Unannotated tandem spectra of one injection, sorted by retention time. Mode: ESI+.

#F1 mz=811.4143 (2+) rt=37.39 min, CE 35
736.640; 100 | 680.495; 37 | 679.842; 24 | 737.547; 17 | 788.206; 16 | 1164.680; 16 | 666.169; 15 | 722.634; 12 | 1165.593; 10 | 793.182; 9 | 801.782; 7 | 1221.566; 7 | 1065.461; 5 | 794.110; 5 | 1222.666; 5 | 1066.493; 5 | 1166.525; 4 | 728.663; 4

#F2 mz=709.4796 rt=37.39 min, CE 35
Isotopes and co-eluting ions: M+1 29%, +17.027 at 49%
597.496; 100 | 596.868; 11 | 596.034; 5

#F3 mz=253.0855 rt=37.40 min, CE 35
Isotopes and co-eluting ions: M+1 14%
151.165; 100 | 238.165; 15 | 129.122; 12 | 239.119; 10 | 152.160; 8 | 197.177; 8 | 167.064; 6 | 225.147; 4 | 235.178; 4

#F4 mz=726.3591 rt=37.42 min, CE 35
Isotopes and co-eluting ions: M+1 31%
613.394; 100 | 627.525; 88 | 614.606; 41 | 708.666; 35 | 628.371; 25 | 595.810; 23 | 687.801; 22 | 707.738; 22 | 648.379; 20 | 631.578; 19 | 573.450; 19 | 297.269; 17 | 609.345; 16 | 367.399; 15 | 315.980; 15 | 461.908; 14 | 434.293; 14 | 474.132; 13 | 644.944; 12 | 563.499; 11 | 465.299; 11 | 555.271; 10 | 502.367; 9 | 413.205; 9 | 564.637; 8 | 596.635; 7 | 689.656; 7 | 686.299; 7

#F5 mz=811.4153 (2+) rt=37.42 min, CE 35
736.628; 100 | 680.538; 27 | 679.780; 25 | 788.171; 17 | 737.604; 16 | 1164.541; 14 | 666.185; 13 | 722.745; 10 | 1165.664; 10 | 793.546; 8 | 1065.558; 7 | 1221.606; 6 | 1222.590; 6 | 788.911; 5 | 994.453; 4 | 1066.536; 4

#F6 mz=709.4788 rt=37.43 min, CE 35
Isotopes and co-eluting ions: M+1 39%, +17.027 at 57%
597.516; 100 | 596.565; 16 | 691.239; 4

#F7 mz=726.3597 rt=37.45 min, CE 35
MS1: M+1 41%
627.531; 100 | 596.252; 73 | 613.469; 68 | 708.505; 59 | 609.263; 34 | 614.477; 30 | 707.228; 27 | 597.422; 24 | 612.516; 21 | 564.437; 19 | 702.725; 18 | 707.872; 15 | 446.303; 14 | 689.268; 14 | 628.635; 13 | 632.776; 11 | 469.370; 10 | 672.242; 10 | 527.963; 9 | 485.549; 9 | 674.372; 8 | 685.526; 8 | 581.986; 7 | 293.335; 7 | 219.054; 6 | 486.904; 6 | 320.338; 5 | 432.419; 5

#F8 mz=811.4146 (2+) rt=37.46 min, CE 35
736.664; 100 | 680.526; 32 | 679.924; 25 | 788.170; 18 | 737.513; 16 | 1164.604; 16 | 722.723; 13 | 666.130; 12 | 1165.604; 12 | 793.181; 7 | 801.764; 7 | 1065.502; 6 | 794.012; 6 | 727.903; 6 | 1221.634; 5 | 1222.650; 5 | 723.501; 4 | 1066.585; 4

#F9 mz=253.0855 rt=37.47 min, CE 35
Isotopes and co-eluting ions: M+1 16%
151.153; 100 | 238.080; 24 | 129.060; 17 | 179.190; 6 | 185.173; 5 | 235.179; 4

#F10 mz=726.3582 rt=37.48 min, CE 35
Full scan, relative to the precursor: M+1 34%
613.414; 100 | 627.496; 88 | 596.476; 85 | 708.339; 74 | 707.424; 43 | 628.217; 29 | 331.172; 20 | 445.057; 18 | 655.604; 17 | 614.610; 16 | 609.342; 16 | 573.267; 15 | 679.992; 14 | 595.773; 14 | 608.663; 13 | 583.664; 13 | 708.986; 13 | 492.552; 12 | 651.373; 12 | 334.378; 12 | 280.261; 12 | 564.622; 11 | 413.300; 10 | 667.246; 10 | 349.396; 9 | 685.224; 9 | 540.294; 9 | 371.404; 9

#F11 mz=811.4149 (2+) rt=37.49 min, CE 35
736.645; 100 | 680.072; 44 | 1164.621; 16 | 737.531; 14 | 788.588; 12 | 722.667; 12 | 666.204; 11 | 1165.637; 11 | 680.880; 9 | 787.910; 9 | 1065.505; 8 | 801.788; 6 | 793.500; 6 | 1221.612; 6 | 727.761; 5 | 1222.721; 4 | 994.412; 4 | 1066.490; 4

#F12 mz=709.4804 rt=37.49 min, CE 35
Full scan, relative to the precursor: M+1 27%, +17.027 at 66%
597.571; 100 | 596.719; 10 | 595.790; 4

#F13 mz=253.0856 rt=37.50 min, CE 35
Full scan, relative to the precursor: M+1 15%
151.109; 100 | 197.194; 13 | 238.222; 11 | 129.149; 10 | 234.980; 10 | 152.124; 6 | 207.174; 6 | 185.161; 6 | 225.233; 5 | 169.158; 5 | 239.223; 4 | 179.102; 4

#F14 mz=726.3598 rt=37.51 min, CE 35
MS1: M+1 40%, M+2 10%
596.311; 100 | 613.449; 99 | 627.446; 80 | 708.483; 35 | 614.432; 30 | 333.289; 27 | 707.395; 22 | 609.450; 22 | 335.228; 17 | 466.153; 16 | 628.464; 15 | 469.092; 15 | 640.363; 14 | 685.421; 14 | 694.170; 12 | 571.602; 11 | 487.439; 10 | 389.236; 10 | 656.166; 10 | 445.294; 9 | 446.504; 9 | 411.088; 9 | 334.237; 9 | 584.784; 8 | 520.353; 8 | 558.091; 7 | 610.056; 7 | 645.541; 6

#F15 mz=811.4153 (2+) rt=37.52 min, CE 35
736.656; 100 | 680.141; 45 | 737.450; 28 | 788.227; 20 | 1164.586; 15 | 666.111; 12 | 1165.620; 10 | 680.889; 9 | 723.084; 9 | 793.603; 7 | 1065.475; 7 | 728.052; 7 | 1222.583; 6 | 1221.623; 6 | 1066.566; 5 | 722.321; 5 | 1166.655; 5

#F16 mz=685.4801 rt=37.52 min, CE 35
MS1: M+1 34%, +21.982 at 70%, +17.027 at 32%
573.362; 100 | 587.551; 22 | 317.306; 16 | 667.300; 11 | 281.074; 9 | 475.411; 9 | 429.066; 8 | 522.022; 6 | 591.930; 6 | 280.294; 5 | 531.716; 4 | 670.105; 4 | 681.501; 4 | 251.966; 4

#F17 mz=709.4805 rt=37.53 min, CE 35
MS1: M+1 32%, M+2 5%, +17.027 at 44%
597.636; 100 | 596.790; 16

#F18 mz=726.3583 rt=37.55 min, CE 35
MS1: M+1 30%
613.377; 100 | 596.594; 76 | 627.449; 75 | 708.266; 51 | 628.417; 41 | 707.648; 41 | 333.243; 36 | 614.167; 23 | 609.553; 21 | 445.263; 16 | 621.287; 16 | 610.794; 15 | 685.384; 12 | 283.164; 12 | 375.165; 12 | 454.913; 12 | 580.127; 11 | 523.504; 11 | 371.222; 11 | 354.265; 9 | 400.089; 9 | 485.047; 9 | 608.350; 8 | 563.564; 8 | 441.036; 8 | 709.219; 8 | 483.196; 8 | 632.615; 7

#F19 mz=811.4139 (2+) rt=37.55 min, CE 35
736.614; 100 | 680.110; 52 | 788.202; 19 | 737.435; 18 | 1164.589; 13 | 722.666; 12 | 666.199; 12 | 1165.623; 11 | 681.101; 8 | 1065.577; 6 | 1221.641; 6 | 727.985; 5 | 802.135; 5 | 793.630; 5 | 1222.635; 5 | 1166.550; 5 | 789.011; 4

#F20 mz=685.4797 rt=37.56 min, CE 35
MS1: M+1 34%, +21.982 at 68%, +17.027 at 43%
573.422; 100 | 587.438; 41 | 473.335; 19 | 660.811; 14 | 605.630; 14 | 654.563; 13 | 667.624; 12 | 615.007; 11 | 391.282; 11 | 511.117; 11 | 380.188; 11 | 649.567; 11 | 568.296; 11 | 430.278; 11 | 475.982; 9 | 469.346; 9 | 478.234; 9 | 416.322; 7 | 567.370; 7 | 233.265; 7 | 496.123; 7 | 349.050; 7 | 471.689; 6 | 289.288; 6 | 591.763; 6 | 599.137; 6 | 626.457; 6 | 529.348; 5

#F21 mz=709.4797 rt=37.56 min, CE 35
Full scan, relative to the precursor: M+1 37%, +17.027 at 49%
597.440; 100 | 596.412; 13 | 691.430; 4

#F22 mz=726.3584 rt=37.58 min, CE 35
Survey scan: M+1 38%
613.432; 100 | 627.341; 73 | 707.904; 46 | 614.531; 33 | 702.801; 22 | 631.724; 20 | 596.524; 18 | 432.269; 17 | 609.280; 16 | 445.307; 15 | 628.463; 15 | 669.543; 12 | 332.872; 12 | 624.293; 12 | 341.323; 11 | 464.153; 11 | 552.439; 11 | 606.403; 10 | 403.219; 9 | 711.240; 9 | 232.142; 9 | 539.405; 9 | 595.178; 9 | 514.387; 9 | 685.466; 9 | 625.556; 8 | 469.129; 8 | 646.134; 7

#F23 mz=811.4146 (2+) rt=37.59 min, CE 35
736.656; 100 | 680.545; 29 | 679.884; 27 | 788.147; 18 | 1164.611; 16 | 722.685; 14 | 737.468; 14 | 666.210; 12 | 1165.638; 11 | 793.196; 7 | 728.158; 6 | 1221.568; 6 | 1065.573; 6 | 1066.529; 5 | 801.675; 5 | 1222.629; 5

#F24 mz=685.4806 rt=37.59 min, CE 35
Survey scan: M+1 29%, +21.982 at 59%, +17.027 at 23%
573.536; 100 | 587.302; 58 | 317.246; 36 | 667.383; 29 | 429.936; 16 | 626.452; 15 | 613.255; 14 | 329.399; 14 | 653.222; 13 | 209.202; 12 | 639.492; 11 | 511.482; 11 | 671.946; 11 | 304.042; 9 | 428.896; 8 | 299.173; 8 | 649.242; 8 | 363.273; 8 | 414.268; 8 | 505.172; 8 | 577.230; 8 | 355.106; 8 | 390.238; 7 | 375.066; 6 | 496.651; 6 | 340.890; 6 | 431.271; 5 | 377.006; 5

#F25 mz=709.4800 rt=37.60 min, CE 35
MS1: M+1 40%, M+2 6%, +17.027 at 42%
597.449; 100

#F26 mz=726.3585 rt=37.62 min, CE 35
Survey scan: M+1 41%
613.413; 100 | 596.550; 57 | 627.445; 55 | 708.191; 34 | 371.278; 16 | 472.987; 14 | 427.239; 12 | 584.481; 12 | 679.328; 10 | 682.673; 10 | 599.257; 10 | 681.203; 10 | 581.476; 9 | 539.679; 9 | 595.452; 8 | 697.246; 8 | 543.379; 8 | 628.059; 7 | 302.343; 7 | 554.592; 7 | 279.277; 7 | 332.949; 7 | 614.108; 7 | 315.387; 6 | 326.095; 5 | 488.380; 5 | 609.367; 5 | 628.748; 5

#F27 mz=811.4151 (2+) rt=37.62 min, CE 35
736.997; 100 | 680.137; 79 | 736.363; 67 | 1164.563; 20 | 788.609; 19 | 722.688; 18 | 1165.564; 18 | 666.124; 17 | 787.867; 12 | 793.687; 11 | 681.070; 10 | 801.761; 9 | 1065.512; 9 | 1221.602; 9 | 1066.453; 8 | 1166.667; 6 | 1222.609; 6 | 728.103; 5 | 737.944; 4 | 994.520; 4

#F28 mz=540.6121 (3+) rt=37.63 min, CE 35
430.104; 100 | 736.542; 77 | 1065.910; 71 | 455.386; 65 | 330.334; 63 | 522.300; 62 | 191.097; 53 | 365.871; 48 | 481.742; 47 | 288.891; 41 | 411.410; 40 | 494.429; 33 | 415.194; 31 | 247.307; 28 | 485.146; 27 | 169.095; 24 | 825.511; 23 | 496.423; 22 | 388.571; 21 | 265.337; 20 | 337.246; 18 | 197.394; 17 | 327.452; 17 | 296.458; 15

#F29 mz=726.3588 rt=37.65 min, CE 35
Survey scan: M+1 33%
613.478; 100 | 596.510; 68 | 627.473; 60 | 708.532; 51 | 333.310; 38 | 614.276; 34 | 595.832; 30 | 707.652; 29 | 628.572; 28 | 637.424; 19 | 354.364; 18 | 667.359; 18 | 609.463; 17 | 690.524; 13 | 558.426; 12 | 540.424; 12 | 425.658; 11 | 291.249; 11 | 329.106; 11 | 473.385; 11 | 453.035; 11 | 608.633; 11 | 458.853; 10 | 371.093; 9 | 698.881; 9 | 612.233; 9 | 504.302; 9 | 423.508; 8

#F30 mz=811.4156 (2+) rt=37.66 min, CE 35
736.618; 100 | 680.494; 38 | 679.869; 25 | 737.452; 19 | 788.180; 16 | 1164.580; 14 | 722.630; 12 | 1165.613; 11 | 666.523; 9 | 1065.544; 7 | 665.912; 7 | 1221.670; 7 | 793.575; 7 | 1222.601; 6 | 801.710; 6 | 789.086; 5 | 1066.553; 4

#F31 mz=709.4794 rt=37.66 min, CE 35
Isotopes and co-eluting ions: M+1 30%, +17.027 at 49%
597.504; 100 | 596.458; 7 | 579.393; 4

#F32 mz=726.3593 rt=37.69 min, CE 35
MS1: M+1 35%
613.461; 100 | 596.391; 83 | 627.378; 69 | 707.946; 34 | 628.671; 22 | 614.932; 19 | 431.301; 16 | 273.964; 13 | 468.334; 12 | 449.324; 12 | 631.728; 11 | 709.545; 9 | 316.067; 8 | 470.202; 8 | 685.455; 7 | 466.434; 7 | 708.751; 7 | 614.328; 7 | 597.112; 7 | 333.194; 6 | 399.219; 6 | 413.380; 6 | 650.231; 5 | 516.515; 5 | 610.028; 5

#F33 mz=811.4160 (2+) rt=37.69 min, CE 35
736.593; 100 | 680.069; 51 | 788.123; 20 | 737.475; 17 | 1164.578; 16 | 722.594; 14 | 1165.622; 14 | 666.128; 11 | 680.992; 8 | 1065.507; 6 | 1221.593; 6 | 793.156; 6 | 801.720; 5 | 728.093; 5 | 789.031; 4

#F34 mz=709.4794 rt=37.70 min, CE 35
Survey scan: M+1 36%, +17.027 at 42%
597.495; 100 | 596.611; 23 | 611.346; 5

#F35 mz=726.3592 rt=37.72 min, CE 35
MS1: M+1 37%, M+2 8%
613.370; 100 | 627.533; 88 | 596.485; 68 | 708.081; 47 | 628.560; 29 | 707.146; 22 | 313.186; 12 | 273.326; 12 | 658.314; 11 | 680.134; 11 | 333.412; 10 | 631.495; 10 | 609.353; 9 | 399.845; 9 | 385.055; 8 | 564.570; 7 | 595.340; 7 | 640.431; 6 | 371.391; 6 | 293.158; 6 | 614.543; 6 | 460.951; 6 | 417.481; 6 | 690.591; 6 | 645.256; 6 | 525.576; 5 | 676.343; 5 | 470.057; 4

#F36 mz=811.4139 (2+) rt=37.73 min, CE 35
736.619; 100 | 680.101; 49 | 788.130; 17 | 666.151; 15 | 1164.537; 15 | 722.691; 13 | 737.502; 12 | 1165.617; 12 | 793.527; 11 | 681.011; 8 | 1065.458; 7 | 1221.543; 6 | 1222.631; 5 | 994.460; 4 | 801.742; 4 | 727.684; 4 | 788.971; 4

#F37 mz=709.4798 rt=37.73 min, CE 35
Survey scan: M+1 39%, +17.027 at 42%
597.514; 100 | 596.654; 17

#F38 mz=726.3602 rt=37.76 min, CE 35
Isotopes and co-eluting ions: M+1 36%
613.436; 100 | 627.549; 94 | 708.318; 78 | 596.445; 64 | 707.339; 56 | 614.207; 23 | 677.609; 20 | 681.349; 17 | 487.552; 16 | 631.646; 16 | 333.385; 16 | 685.685; 13 | 610.428; 12 | 551.597; 11 | 635.675; 11 | 427.402; 11 | 628.471; 11 | 516.386; 10 | 443.279; 9 | 444.951; 9 | 325.296; 8 | 663.316; 8 | 512.186; 8 | 291.308; 8 | 594.378; 7 | 528.271; 7 | 311.221; 7 | 465.138; 7

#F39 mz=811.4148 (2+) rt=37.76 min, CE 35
736.591; 100 | 679.838; 30 | 680.555; 25 | 788.167; 19 | 737.472; 18 | 1164.609; 16 | 722.639; 11 | 1165.675; 10 | 666.072; 9 | 1221.686; 6 | 793.128; 6 | 1065.625; 6 | 793.936; 5

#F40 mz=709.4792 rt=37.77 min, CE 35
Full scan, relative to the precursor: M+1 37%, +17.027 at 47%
597.587; 100 | 596.677; 19 | 611.508; 5

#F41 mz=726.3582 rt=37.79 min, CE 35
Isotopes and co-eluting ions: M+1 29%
613.528; 100 | 708.480; 71 | 627.500; 65 | 628.466; 63 | 596.541; 51 | 261.218; 38 | 333.071; 34 | 609.345; 24 | 464.201; 22 | 707.681; 21 | 461.370; 18 | 395.341; 15 | 343.335; 13 | 690.191; 13 | 353.412; 13 | 614.387; 12 | 431.690; 12 | 612.599; 12 | 563.750; 11 | 573.007; 10 | 561.307; 10 | 553.565; 10 | 446.303; 10 | 565.505; 9 | 705.494; 9 | 371.445; 8 | 367.182; 8 | 572.235; 8

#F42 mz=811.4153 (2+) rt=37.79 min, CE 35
736.998; 100 | 680.133; 77 | 736.322; 69 | 788.205; 29 | 1164.548; 24 | 666.081; 19 | 1165.632; 18 | 722.650; 18 | 680.977; 15 | 1065.460; 9 | 1066.553; 9 | 1222.577; 8 | 723.591; 7 | 801.761; 7 | 1221.564; 7 | 793.352; 6 | 794.180; 6 | 737.905; 6 | 727.751; 6 | 1166.650; 5 | 994.430; 5 | 308.315; 5

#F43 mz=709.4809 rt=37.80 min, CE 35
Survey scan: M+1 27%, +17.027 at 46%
597.456; 100

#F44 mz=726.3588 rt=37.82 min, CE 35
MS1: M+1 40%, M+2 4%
627.498; 100 | 613.361; 44 | 628.446; 30 | 708.410; 24 | 707.338; 20 | 614.463; 18 | 487.150; 14 | 333.218; 14 | 390.114; 13 | 646.953; 13 | 523.507; 13 | 655.321; 12 | 626.437; 12 | 513.242; 9 | 609.153; 9 | 529.440; 9 | 273.073; 9 | 524.569; 8 | 563.294; 8 | 668.596; 7 | 596.437; 7 | 646.084; 6 | 632.426; 6 | 634.215; 6 | 468.357; 6 | 332.236; 5 | 397.099; 5 | 611.142; 5

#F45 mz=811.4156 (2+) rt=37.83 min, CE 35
736.659; 100 | 680.121; 46 | 788.229; 19 | 737.543; 16 | 666.201; 12 | 1164.544; 11 | 722.747; 11 | 680.974; 11 | 1165.655; 11 | 793.638; 9 | 1222.714; 6 | 1065.486; 5 | 1221.666; 5 | 1066.561; 5 | 1166.649; 5

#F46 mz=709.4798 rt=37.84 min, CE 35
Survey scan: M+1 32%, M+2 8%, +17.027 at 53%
597.530; 100

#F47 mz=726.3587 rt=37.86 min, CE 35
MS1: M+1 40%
627.587; 100 | 613.402; 74 | 628.598; 64 | 708.047; 44 | 596.331; 38 | 333.178; 25 | 652.842; 24 | 211.241; 20 | 609.454; 19 | 229.208; 18 | 287.286; 16 | 689.618; 15 | 694.323; 13 | 549.566; 11 | 685.281; 10 | 626.654; 10 | 615.027; 9 | 463.177; 8 | 329.350; 8 | 636.803; 8 | 539.637; 7 | 584.517; 7 | 347.250; 6 | 638.587; 6 | 320.336; 6 | 445.425; 5 | 395.357; 5 | 586.420; 4

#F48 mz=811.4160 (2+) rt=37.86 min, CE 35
736.995; 100 | 736.374; 65 | 680.490; 59 | 679.771; 34 | 1164.523; 21 | 1165.555; 20 | 788.230; 19 | 666.110; 19 | 722.705; 15 | 793.205; 11 | 1065.533; 10 | 1222.596; 9 | 794.025; 9 | 801.703; 8 | 737.942; 7 | 788.910; 7 | 1221.597; 7 | 1066.514; 6 | 728.563; 5 | 727.805; 5 | 1166.648; 5 | 723.496; 5 | 994.634; 4 | 456.214; 4

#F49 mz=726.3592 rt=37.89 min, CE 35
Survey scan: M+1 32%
613.411; 100 | 627.343; 61 | 707.840; 49 | 628.472; 30 | 596.336; 25 | 333.314; 22 | 651.598; 10 | 645.626; 10 | 610.599; 8 | 689.364; 7 | 449.294; 5 | 631.208; 5 | 465.107; 4 | 334.114; 4 | 540.427; 4 | 696.558; 4 | 505.034; 4 | 329.108; 4

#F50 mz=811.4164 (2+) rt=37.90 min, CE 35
737.001; 100 | 736.340; 76 | 680.148; 69 | 788.123; 25 | 1164.563; 22 | 722.718; 19 | 666.125; 18 | 1165.582; 16 | 793.329; 13 | 681.061; 10 | 1221.739; 10 | 801.784; 8 | 1065.520; 8 | 1222.690; 7 | 1066.545; 7 | 727.756; 6 | 789.002; 6 | 794.048; 5 | 666.943; 5 | 1166.611; 5 | 994.449; 4

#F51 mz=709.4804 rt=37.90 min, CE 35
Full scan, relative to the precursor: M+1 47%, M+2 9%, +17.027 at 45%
597.524; 100 | 596.612; 10

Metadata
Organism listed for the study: Brassica oleracea var. capitata
MS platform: LTQ-FT (Thermo Fisher Scientific)
Run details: organism: Brassica oleracea var. capitata; cultivar: Satsukiou; tissue: leaf
Study: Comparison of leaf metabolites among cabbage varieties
